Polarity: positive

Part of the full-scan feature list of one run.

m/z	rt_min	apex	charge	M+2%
189.125	4.56	4.9e1	-	-
182.973	4.60	3.3e1	-	-
632.078	4.61	6.7e1	1	-
674.120	4.61	4.8e1	-	-
528.056	4.62	7.5e1	1	-
111.984	4.62	3.2e1	-	-
186.957	4.64	7.5e1	-	-
503.187	4.65	9.3e1	-	-
154.991	4.66	3.2e1	-	-
110.018	4.67	5.0e1	-	-
219.102	4.69	8.0e1	-	-
540.242	4.70	5.5e1	-	-
783.304	4.71	5.3e1	-	-
374.139	4.73	6.2e1	-	-
512.199	4.74	3.7e1	1	-
237.112	4.74	7.3e1	-	-
441.135	4.79	1.3e2	-	-
155.069	4.79	3.7e1	-	-
472.069	4.79	3.4e1	-	-
436.179	4.79	8.5e1	-	-
450.193	4.79	4.0e1	-	-
457.110	4.80	5.3e1	-	-
154.988	4.81	3.7e1	-	-
102.013	4.82	4.4e1	-	-
186.956	4.84	7.6e1	-	-
513.212	4.87	4.2e1	-	-
350.006	4.88	1.2e2	-	-
229.975	4.88	6.9e1	-	-
719.117	4.89	1.3e2	1	-
512.202	4.89	1.3e2	-	-
363.070	4.89	9.9e1	-	-
619.074	4.89	7.8e1	-	-
739.091	4.89	7.1e1	1	-
1080.164	4.89	5.8e1	-	-
665.137	4.89	5.4e1	-	-
601.063	4.89	5.3e1	1	-
1385.289	4.90	1.3e2	1	32
379.041	4.90	1.1e2	1	-
209.070	4.90	1.1e2	-	-
513.098	4.90	1.1e2	-	-
987.207	4.90	1.0e2	1	-
1073.171	4.90	1.0e2	-	-
1038.279	4.90	9.2e1	1	-
1414.247	4.90	9.1e1	-	-
545.129	4.90	7.1e1	-	-
393.055	4.90	6.8e1	-	-
531.108	4.90	6.8e1	-	-
413.012	4.90	6.6e1	-	-
412.009	4.90	6.6e1	-	-
1399.239	4.90	5.8e1	-	-
326.062	4.90	5.5e1	-	-
369.095	4.90	5.4e1	-	-
331.116	4.90	5.2e1	-	-
373.077	4.90	5.0e1	-	-
1085.160	4.90	4.7e1	1	-
589.118	4.90	4.2e1	-	-
664.127	4.90	3.9e1	-	-
357.079	4.90	3.9e1	-	-
1072.157	4.90	3.8e1	-	-
1070.186	4.90	3.5e1	1	-
438.031	4.90	3.2e1	-	-
748.090	4.90	3.1e1	-	-
339.068	4.90	9.8e1	-	-
1059.155	4.90	9.7e1	1	-
383.105	4.90	9.6e1	-	-
503.115	4.90	7.7e1	-	-
147.043	4.90	7.4e1	-	-
1083.161	4.90	5.8e1	-	-
355.059	4.90	4.9e1	-	-
1413.250	4.90	4.7e1	-	-
207.290	4.90	4.4e1	-	-
499.067	4.90	4.0e1	-	-
1123.255	4.90	3.7e1	-	-
351.016	4.91	5.9e1	-	-
663.112	4.91	5.3e1	-	-
650.115	4.91	5.3e1	-	-
391.061	4.91	4.8e1	-	-
733.076	4.91	4.5e1	-	-
695.142	4.91	4.4e1	-	-
812.154	4.91	4.2e1	-	-
1043.210	4.91	3.7e1	-	-
257.100	4.92	8.6e1	-	-
469.183	4.92	8.5e1	-	-
464.207	4.92	7.7e1	1	-
442.131	4.92	5.5e1	-	-
419.147	4.92	4.0e1	-	-
473.076	4.92	3.4e1	-	-
457.109	4.93	8.9e1	1	-
179.070	4.93	7.7e1	-	-
365.168	4.93	6.9e1	-	-
451.201	4.93	3.4e1	-	-
251.184	4.95	5.3e1	-	-
732.080	4.96	3.3e1	-	-
719.100	4.97	9.7e1	-	-
394.000	4.97	8.6e1	-	-
738.093	4.97	4.6e1	-	-
743.074	4.97	3.3e1	-	-
365.046	4.98	1.3e2	1	-
363.066	4.98	1.2e2	-	-
393.994	4.98	9.2e1	-	-
733.088	4.98	5.5e1	-	-
704.139	4.98	4.4e1	-	-
386.143	4.98	3.5e1	-	-
365.041	4.99	1.3e2	-	-
372.125	4.99	7.1e1	-	-
397.008	4.99	7.1e1	-	-
529.026	4.99	4.4e1	-	-
707.129	4.99	3.4e1	-	-
111.981	5.01	3.6e1	-	-
341.134	5.05	5.0e1	-	-
648.115	5.07	4.8e1	-	-
182.190	5.07	8.1e1	1	-
191.033	5.07	4.9e1	-	-
102.014	5.08	5.0e1	-	-
559.200	5.12	5.4e1	-	-
541.191	5.12	3.3e1	-	-
335.059	5.12	5.2e1	-	-
154.990	5.12	3.5e1	-	-
647.118	5.19	5.4e1	-	-
154.990	5.20	3.2e1	-	-
222.098	5.21	9.2e1	1	11
518.025	5.21	3.2e1	-	-
437.059	5.23	3.9e1	-	-
188.112	5.23	4.9e1	-	-
400.139	5.24	3.5e1	-	-
807.255	5.25	3.4e1	-	-
111.981	5.25	3.4e1	-	-
502.164	5.26	3.3e1	-	-
472.159	5.27	5.4e1	-	-
502.173	5.28	3.2e1	-	-
237.113	5.32	4.6e1	-	-
747.324	5.32	4.3e1	-	-
191.141	5.32	3.6e1	-	-
823.337	5.33	3.5e1	-	-
335.062	5.33	3.2e1	-	-
186.956	5.36	7.3e1	-	-
502.169	5.41	8.8e1	-	-
186.957	5.41	7.8e1	-	-
575.174	5.42	1.3e2	-	-
465.098	5.42	1.1e2	1	-
154.988	5.42	4.6e1	-	-
465.094	5.43	9.8e1	1	-
192.064	5.44	3.1e1	-	-
143.039	5.45	3.3e1	-	-
102.014	5.46	5.2e1	-	-
186.954	5.52	7.2e1	1	-
111.983	5.61	3.5e1	-	-
154.984	5.67	4.2e1	-	-
202.124	5.69	1.2e2	-	-
158.002	5.69	1.1e2	-	-
149.954	5.73	3.9e1	-	-
592.177	5.73	3.3e1	-	-
309.226	5.74	6.5e1	-	-
207.063	5.74	3.9e1	-	-
207.068	5.78	3.2e1	-	-
370.122	5.79	3.3e1	-	-
218.104	5.89	9.7e1	-	-
533.034	5.90	3.6e1	-	-
532.043	5.91	1.3e2	1	59
202.124	5.91	1.2e2	-	-
414.156	5.91	1.0e2	-	-
422.127	5.91	7.6e1	-	-
875.280	5.91	3.9e1	-	-
502.076	5.91	3.2e1	-	-
252.106	5.92	1.1e2	-	-
138.128	5.92	1.1e2	-	-
434.071	5.92	4.9e1	-	-
474.157	5.93	3.5e1	-	-
111.983	5.94	3.8e1	-	-
631.272	5.94	3.5e1	-	-
202.127	5.95	1.0e2	-	-
102.012	5.95	4.6e1	-	-
400.169	5.95	4.1e1	-	-
467.066	5.95	3.1e1	-	-
252.109	5.97	9.7e1	-	-
237.116	5.97	5.6e1	-	-
154.987	5.97	3.7e1	-	-
325.109	6.00	4.2e1	-	-
154.987	6.11	4.8e1	-	-
111.983	6.12	4.4e1	-	-
186.957	6.14	8.2e1	1	-
141.959	6.22	8.3e1	-	-
143.039	6.22	3.1e1	-	-
112.016	6.22	3.8e1	-	-
154.986	6.24	5.3e1	-	-
158.002	6.31	1.0e2	-	-
525.190	6.33	9.0e1	1	-
596.117	6.33	4.3e1	-	-
171.992	6.34	3.2e1	-	-
111.019	6.35	7.7e1	-	-
191.143	6.35	3.8e1	-	-
158.002	6.43	1.2e2	-	-
102.014	6.57	6.1e1	-	-
159.963	6.70	4.1e1	-	-
141.959	6.71	7.4e1	-	-
154.988	6.82	4.7e1	-	-
151.952	6.82	3.1e1	-	-
141.961	6.86	6.7e1	-	-
102.013	6.87	4.4e1	-	-
149.950	6.92	3.7e1	-	-
169.978	6.98	3.2e1	-	-
141.959	7.04	7.1e1	-	-
149.954	7.06	5.7e1	-	-
115.967	7.07	3.4e1	-	-
163.038	7.17	3.3e1	-	-
154.986	7.26	3.5e1	-	-
141.958	7.33	6.4e1	-	-
141.959	7.46	6.6e1	-	-
154.986	7.46	5.1e1	-	-
112.015	7.48	4.5e1	-	-
153.951	7.54	3.4e1	-	-
102.013	7.64	4.7e1	-	-
149.951	7.70	4.4e1	-	-
143.039	7.70	3.1e1	-	-
102.014	7.75	5.1e1	-	-
128.951	7.76	9.7e1	-	-
111.983	7.80	4.9e1	-	-
169.979	7.80	3.2e1	-	-
102.507	7.80	3.2e1	-	-
154.987	7.84	4.9e1	-	-
159.967	7.89	3.2e1	-	-
154.982	7.96	3.8e1	-	-
130.008	7.98	9.0e1	-	-
154.987	8.01	5.1e1	-	-
154.990	8.04	4.2e1	-	-
111.982	8.04	4.1e1	-	-
171.990	8.05	3.7e1	-	-
149.954	8.08	5.6e1	-	-
159.964	8.08	3.4e1	-	-
130.966	8.14	1.0e2	-	-
151.952	8.15	3.3e1	-	-
228.195	8.18	5.0e1	-	-
154.992	8.19	4.2e1	-	-
149.956	8.23	5.7e1	-	-
661.252	8.24	5.6e1	-	-
662.251	8.26	3.8e1	-	-
154.988	8.27	5.5e1	-	-
661.242	8.29	5.4e1	-	-
141.959	8.32	6.9e1	-	-
186.957	8.51	1.0e2	-	-
102.017	8.52	4.8e1	-	-
154.988	8.53	3.9e1	-	-
149.953	8.57	5.2e1	-	-
169.978	8.62	3.6e1	-	-
102.013	8.65	4.2e1	-	-
154.988	8.68	4.5e1	-	-
159.966	8.75	3.5e1	-	-
149.952	8.79	5.2e1	-	-
186.956	8.82	8.9e1	-	-
676.269	8.83	5.0e1	-	-
171.991	8.83	3.8e1	-	-
154.990	8.85	4.4e1	-	-
184.982	8.85	3.2e1	-	-
158.002	8.86	9.9e1	-	-
171.987	8.86	3.3e1	-	-
111.984	8.87	4.5e1	-	-
790.383	8.90	1.2e2	1	22
474.245	8.90	1.1e2	1	-
369.167	8.90	5.8e1	-	-
488.259	8.90	3.9e1	-	-
433.234	8.90	3.1e1	-	-
121.065	8.91	1.3e2	-	-
419.223	8.91	7.6e1	-	-
486.093	8.92	8.4e1	-	-
409.163	8.92	8.0e1	-	-
433.240	8.92	3.2e1	-	-
487.092	8.93	4.6e1	-	-
147.063	8.93	3.4e1	-	-
466.218	8.94	7.7e1	-	-
425.134	8.94	5.5e1	-	-
432.235	8.96	1.3e2	-	-
102.015	8.98	4.2e1	-	-
369.174	8.99	4.9e1	-	-
154.987	9.00	4.4e1	-	-
676.260	9.01	3.2e1	-	-
432.237	9.04	9.1e1	-	-
158.004	9.07	9.0e1	-	-
425.138	9.07	3.5e1	-	-
409.158	9.10	5.2e1	-	-
141.959	9.11	6.3e1	-	-
425.131	9.11	4.5e1	-	-
389.183	9.12	4.7e1	-	-
675.260	9.18	3.8e1	-	-
369.162	9.18	3.1e1	-	-
102.011	9.21	3.5e1	-	-
419.225	9.24	6.3e1	-	-
389.186	9.24	4.4e1	-	-
186.957	9.25	9.6e1	-	-
159.964	9.25	3.1e1	-	-
154.988	9.31	4.4e1	-	-
675.264	9.31	3.3e1	-	-
404.209	9.33	6.7e1	-	-
151.951	9.34	4.1e1	-	-
102.014	9.37	4.0e1	-	-
171.991	9.38	3.3e1	-	-
169.980	9.41	3.1e1	-	-
288.289	9.43	6.9e1	-	-
130.008	9.44	8.3e1	-	-
389.186	9.45	3.4e1	-	-
432.237	9.45	6.7e1	-	-
154.991	9.45	3.9e1	-	-
288.286	9.46	5.7e1	-	-
409.156	9.46	3.4e1	-	-
158.002	9.49	1.0e2	-	-
141.961	9.49	7.4e1	-	-
102.013	9.50	4.2e1	-	-
130.008	9.51	7.9e1	-	-
169.974	9.54	3.6e1	-	-
186.956	9.61	8.4e1	-	-
186.959	9.64	9.1e1	-	-
153.952	9.64	4.2e1	-	-
182.970	9.67	3.8e1	-	-
111.984	9.70	4.2e1	-	-
159.965	9.76	3.1e1	-	-
325.237	9.78	3.1e1	-	-
139.988	9.78	3.1e1	-	-
151.950	9.78	4.5e1	-	-
186.957	9.81	8.5e1	-	-
149.953	9.85	7.8e1	-	-
141.960	9.87	6.4e1	1	-
111.982	9.87	3.4e1	-	-
113.965	9.88	9.6e1	-	-
242.285	9.89	4.6e1	-	-
154.990	9.89	3.9e1	-	-
102.012	9.89	3.2e1	-	-
139.987	9.89	3.1e1	-	-
111.986	9.89	3.3e1	-	-
153.951	9.94	3.8e1	-	-
184.984	10.00	3.2e1	-	-
346.294	10.00	4.3e1	-	-
346.288	10.03	4.6e1	-	-
113.964	10.06	8.8e1	-	-
151.953	10.10	4.8e1	-	-
102.018	10.11	3.7e1	-	-
121.959	10.14	3.2e1	-	-
151.951	10.20	5.0e1	-	-
154.990	10.20	4.5e1	-	-
182.970	10.22	4.2e1	-	-
111.983	10.27	3.9e1	-	-
154.992	10.27	3.5e1	-	-
184.986	10.30	3.1e1	-	-
354.282	10.31	6.7e1	-	-
153.951	10.31	3.4e1	-	-
141.960	10.35	6.0e1	-	-
151.951	10.38	5.0e1	-	-
154.989	10.40	4.5e1	-	-
158.001	10.44	8.6e1	-	-
111.985	10.46	3.2e1	-	-
171.986	10.49	3.7e1	-	-
102.013	10.49	3.4e1	-	-
115.965	10.49	3.2e1	-	-
153.953	10.49	4.3e1	-	-
184.983	10.56	3.5e1	-	-
153.950	10.59	4.1e1	-	-
139.987	10.60	4.9e1	-	-
368.296	10.60	3.2e1	-	-
354.285	10.61	6.1e1	1	-
130.007	10.66	6.6e1	-	-
186.960	10.66	6.2e1	-	-
184.982	10.69	4.1e1	-	-
121.959	10.69	3.2e1	-	-
354.280	10.71	5.7e1	-	-
149.955	10.76	7.0e1	-	-
141.960	10.77	5.4e1	-	-
153.953	10.78	3.6e1	-	-
158.002	10.81	9.0e1	-	-
186.955	10.83	6.6e1	-	-
100.508	10.85	3.2e1	-	-
182.981	10.86	3.3e1	-	-
128.951	10.87	5.4e1	-	-
154.989	10.87	4.0e1	-	-
115.963	10.88	3.4e1	-	-
154.985	10.96	3.8e1	-	-
153.949	11.03	4.5e1	-	-
139.990	11.03	3.5e1	-	-
121.960	11.04	3.1e1	-	-
141.959	11.06	4.8e1	-	-
184.984	11.08	3.5e1	-	-
110.018	11.17	5.7e1	-	-
153.953	11.17	3.4e1	-	-
154.988	11.25	3.3e1	-	-
128.954	11.25	4.1e1	-	-
153.950	11.30	4.4e1	-	-
184.983	11.30	4.3e1	-	-
186.957	11.31	7.6e1	-	-
151.948	11.39	3.6e1	-	-
121.958	11.39	3.5e1	-	-
115.965	11.42	3.3e1	-	-
154.985	11.43	4.4e1	-	-
128.951	11.45	4.2e1	-	-
158.004	11.56	8.0e1	-	-
186.961	11.59	6.7e1	-	-
184.982	11.65	3.8e1	-	-
139.988	11.67	5.1e1	-	-
153.948	11.67	4.7e1	-	-
572.431	11.67	3.6e1	-	-
616.455	11.69	3.3e1	1	-
153.955	11.69	4.7e1	-	-
115.965	11.71	4.3e1	-	-
484.387	11.74	8.5e1	-	-
